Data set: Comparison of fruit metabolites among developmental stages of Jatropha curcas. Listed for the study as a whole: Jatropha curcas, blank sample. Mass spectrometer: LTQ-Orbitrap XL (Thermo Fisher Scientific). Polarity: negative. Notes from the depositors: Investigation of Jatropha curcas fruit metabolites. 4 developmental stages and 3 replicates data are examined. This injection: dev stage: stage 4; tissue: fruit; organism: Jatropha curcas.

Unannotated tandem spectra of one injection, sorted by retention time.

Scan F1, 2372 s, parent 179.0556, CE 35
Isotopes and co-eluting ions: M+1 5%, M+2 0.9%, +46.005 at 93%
strong (>30%): 89.065 118.871 143.023 161.071
medium (5-30%): 87.084 100.976 113.124 130.974
weak (<5%): 124.950 159.202

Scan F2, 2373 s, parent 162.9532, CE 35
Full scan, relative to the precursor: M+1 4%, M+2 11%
strong (>30%): 124.961 127.056
medium (5-30%): 88.952 119.083
weak (<5%): 133.881

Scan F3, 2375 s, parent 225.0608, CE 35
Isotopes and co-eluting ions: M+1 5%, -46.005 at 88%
strong (>30%): 179.023
medium (5-30%): 207.152

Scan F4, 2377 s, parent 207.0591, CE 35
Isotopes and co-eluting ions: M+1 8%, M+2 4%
strong (>30%): 73.979 173.139
medium (5-30%): 161.075 189.092
weak (<5%): 162.958

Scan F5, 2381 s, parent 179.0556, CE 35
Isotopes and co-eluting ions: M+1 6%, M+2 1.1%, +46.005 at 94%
strong (>30%): 89.045 143.175 161.072
medium (5-30%): 86.946 107.100 113.003 117.048 119.050 130.926 141.172 149.040
weak (<5%): 98.981 135.109 158.861

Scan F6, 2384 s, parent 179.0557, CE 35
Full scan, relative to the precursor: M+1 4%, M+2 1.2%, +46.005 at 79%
strong (>30%): 89.003 143.048 161.048
medium (5-30%): 113.145 117.089 119.070 130.983 149.050 159.132

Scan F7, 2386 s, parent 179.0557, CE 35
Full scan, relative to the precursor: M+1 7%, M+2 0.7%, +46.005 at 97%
strong (>30%): 89.037 143.061 161.062
medium (5-30%): 87.044 100.939 113.105 117.000 119.062 124.905 131.018 135.018 148.979 158.831
weak (<5%): 146.977

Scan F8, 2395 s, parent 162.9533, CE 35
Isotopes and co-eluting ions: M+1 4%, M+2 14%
strong (>30%): 125.056 127.017 162.954
medium (5-30%): 119.057
weak (<5%): 135.040

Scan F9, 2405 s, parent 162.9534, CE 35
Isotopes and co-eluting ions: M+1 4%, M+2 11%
strong (>30%): 125.031 127.023
medium (5-30%): 119.010 135.000
weak (<5%): 131.929 133.152

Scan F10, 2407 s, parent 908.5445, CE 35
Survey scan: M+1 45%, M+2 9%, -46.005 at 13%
strong (>30%): 397.871 738.303 850.272 885.902

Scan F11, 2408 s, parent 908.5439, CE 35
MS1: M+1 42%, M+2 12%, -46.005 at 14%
strong (>30%): 506.472 622.373 710.087 862.203
medium (5-30%): 880.346

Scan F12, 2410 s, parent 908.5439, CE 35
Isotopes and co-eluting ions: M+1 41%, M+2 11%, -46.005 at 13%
strong (>30%): 283.716 495.920

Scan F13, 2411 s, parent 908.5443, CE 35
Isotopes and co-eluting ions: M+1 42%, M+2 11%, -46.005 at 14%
strong (>30%): 806.078 832.446 845.685 891.138
medium (5-30%): 318.988 747.846 797.157 824.929 872.175

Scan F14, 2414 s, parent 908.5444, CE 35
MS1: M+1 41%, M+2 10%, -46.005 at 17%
strong (>30%): 600.297 618.338 675.689 728.706 742.740 844.534 850.299 886.171 889.927

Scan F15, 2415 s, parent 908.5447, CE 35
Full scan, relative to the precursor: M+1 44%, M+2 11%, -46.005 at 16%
strong (>30%): 830.730 870.246 891.408
medium (5-30%): 459.119 742.245 743.451 832.599 850.677 861.501 890.039

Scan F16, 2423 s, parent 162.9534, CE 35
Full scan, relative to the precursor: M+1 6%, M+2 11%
strong (>30%): 125.084 127.045
weak (<5%): 89.033 91.039 132.126

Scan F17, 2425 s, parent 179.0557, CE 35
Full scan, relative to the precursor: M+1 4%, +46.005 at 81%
strong (>30%): 89.116 142.997 161.106
medium (5-30%): 86.975 101.090 113.119 116.930 119.047 134.998
weak (<5%): 114.871 125.031 149.084

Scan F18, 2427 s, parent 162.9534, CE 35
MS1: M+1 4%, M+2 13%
strong (>30%): 125.020 127.080
medium (5-30%): 119.041
weak (<5%): 72.005

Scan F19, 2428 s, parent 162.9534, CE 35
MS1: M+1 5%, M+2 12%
strong (>30%): 125.025 127.001

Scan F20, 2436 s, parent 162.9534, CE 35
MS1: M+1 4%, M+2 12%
strong (>30%): 125.010 127.056
medium (5-30%): 91.085 135.144

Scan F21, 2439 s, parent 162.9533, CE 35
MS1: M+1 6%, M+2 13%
strong (>30%): 125.004 126.983 162.952
medium (5-30%): 119.136
weak (<5%): 134.157

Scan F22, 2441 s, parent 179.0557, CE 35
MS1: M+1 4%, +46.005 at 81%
strong (>30%): 143.071 161.056
medium (5-30%): 70.947 87.060 89.057 101.121 119.021 130.969 134.987 141.066 149.106
weak (<5%): 113.150

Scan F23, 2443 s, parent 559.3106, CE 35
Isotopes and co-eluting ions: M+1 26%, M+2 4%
strong (>30%): 277.300 512.905
medium (5-30%): 253.143

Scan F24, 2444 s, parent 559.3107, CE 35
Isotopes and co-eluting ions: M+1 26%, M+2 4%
strong (>30%): 277.261 512.833
medium (5-30%): 253.178

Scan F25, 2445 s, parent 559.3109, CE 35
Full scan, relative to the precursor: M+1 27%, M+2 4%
strong (>30%): 277.283 512.939
medium (5-30%): 253.149 512.318

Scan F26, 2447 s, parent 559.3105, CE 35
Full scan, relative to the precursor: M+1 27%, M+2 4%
strong (>30%): 277.268 513.003
medium (5-30%): 253.226 512.386

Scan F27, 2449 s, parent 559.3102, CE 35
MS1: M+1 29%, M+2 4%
strong (>30%): 277.286 512.909
medium (5-30%): 253.241

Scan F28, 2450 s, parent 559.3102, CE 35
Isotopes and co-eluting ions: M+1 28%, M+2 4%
strong (>30%): 277.225 512.933
medium (5-30%): 253.094

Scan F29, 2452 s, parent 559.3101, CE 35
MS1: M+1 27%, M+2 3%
strong (>30%): 277.288 512.898
medium (5-30%): 253.178

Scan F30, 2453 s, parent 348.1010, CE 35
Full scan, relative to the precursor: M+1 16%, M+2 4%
strong (>30%): 207.033 304.045
